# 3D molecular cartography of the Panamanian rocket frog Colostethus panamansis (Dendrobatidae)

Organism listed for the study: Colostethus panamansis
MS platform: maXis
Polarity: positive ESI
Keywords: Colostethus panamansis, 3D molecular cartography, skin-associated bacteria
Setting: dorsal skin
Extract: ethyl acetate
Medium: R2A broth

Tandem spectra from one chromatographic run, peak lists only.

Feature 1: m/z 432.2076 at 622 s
Peak,m/z,RA
1,119.085,100
2,135.080,86
3,107.085,40
4,129.053,11
5,111.045,8
6,108.096,7
7,120.089,7
8,136.083,6
9,136.111,5
10,389.189,5
11,388.201,5
12,182.127,5
13,137.069,5
14,273.060,4

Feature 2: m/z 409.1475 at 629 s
Peak,m/z,RA
1,155.017,100
2,362.155,47
3,192.987,40
4,224.163,36
5,307.326,33
6,207.137,31
7,287.153,31
8,153.001,28
9,204.066,28
10,281.102,28
11,289.061,27
12,332.112,27
13,224.104,27
14,364.142,26

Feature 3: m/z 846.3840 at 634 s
Peak,m/z,RA
1,437.193,100
2,119.085,56
3,415.209,48
4,135.079,29
5,416.215,15
6,281.138,12
7,120.091,6
8,438.198,5
9,129.052,4
10,147.066,4
11,282.149,2
12,417.219,2
13,136.083,2
14,432.230,2

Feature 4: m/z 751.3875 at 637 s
Peak,m/z,RA
1,437.192,100
2,438.193,36
3,749.262,27
4,140.071,7
5,439.159,6
6,137.056,6
7,439.198,6
8,453.181,6
9,561.903,6
10,209.111,5
11,567.219,5
12,221.153,5
13,659.269,5
14,335.206,4

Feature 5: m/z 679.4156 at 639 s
Peak,m/z,RA
1,437.191,100
2,438.202,31
3,389.159,13
4,221.117,12
5,322.245,12
6,548.416,11
7,665.226,10
8,352.203,10
9,453.148,10
10,564.257,10
11,181.089,10
12,181.044,10
13,276.083,9
14,352.173,9

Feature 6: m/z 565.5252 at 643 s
Peak,m/z,RA
1,310.310,100
2,282.276,94
3,311.313,25
4,299.305,15
5,327.340,14
6,283.285,12
7,321.237,9
8,309.328,9
9,237.110,8
10,133.974,7
11,184.898,7
12,334.997,7
13,300.309,7
14,191.971,6

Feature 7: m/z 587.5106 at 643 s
Peak,m/z,RA
1,558.018,100
2,173.089,95
3,180.101,79
4,219.092,75
5,227.936,74
6,309.139,70
7,231.110,68
8,437.186,68
9,186.050,66
10,119.009,65
11,175.114,64
12,183.071,62
13,579.061,62
14,107.050,60

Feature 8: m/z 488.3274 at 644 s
Peak,m/z,RA
1,137.045,100
2,471.328,24
3,136.061,11
4,472.338,11
5,131.030,8
6,149.068,8
7,133.063,7
8,473.334,7
9,179.106,6
10,446.343,6
11,271.246,6
12,123.119,5
13,473.042,5
14,121.102,5

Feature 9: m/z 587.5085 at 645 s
Peak,m/z,RA
1,558.003,100
2,209.132,52
3,121.027,46
4,209.070,40
5,179.104,36
6,335.079,36
7,247.076,35
8,339.093,35
9,481.903,34
10,235.095,33
11,313.164,33
12,395.838,32
13,245.102,31
14,181.080,31

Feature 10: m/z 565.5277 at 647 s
Peak,m/z,RA
1,282.280,100
2,310.308,90
3,327.334,25
4,283.279,24
5,311.315,21
6,299.307,13
7,309.319,10
8,368.246,7
9,289.147,7
10,319.222,7
11,281.290,7
12,352.169,7
13,309.161,7
14,207.100,6

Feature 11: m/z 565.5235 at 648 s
Peak,m/z,RA
1,282.278,100
2,310.309,88
3,299.306,20
4,283.289,18
5,281.292,16
6,311.318,12
7,327.337,11
8,309.331,11
9,348.169,7
10,371.197,7
11,190.102,6
12,531.397,6
13,431.197,6
14,503.212,6

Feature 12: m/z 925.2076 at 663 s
Peak,m/z,RA
1,355.069,100
2,429.086,61
3,299.060,48
4,359.025,46
5,356.072,34
6,371.101,33
7,357.066,26
8,373.083,22
9,430.088,19
10,223.065,15
11,922.017,14
12,225.042,13
13,503.102,13
14,239.097,11
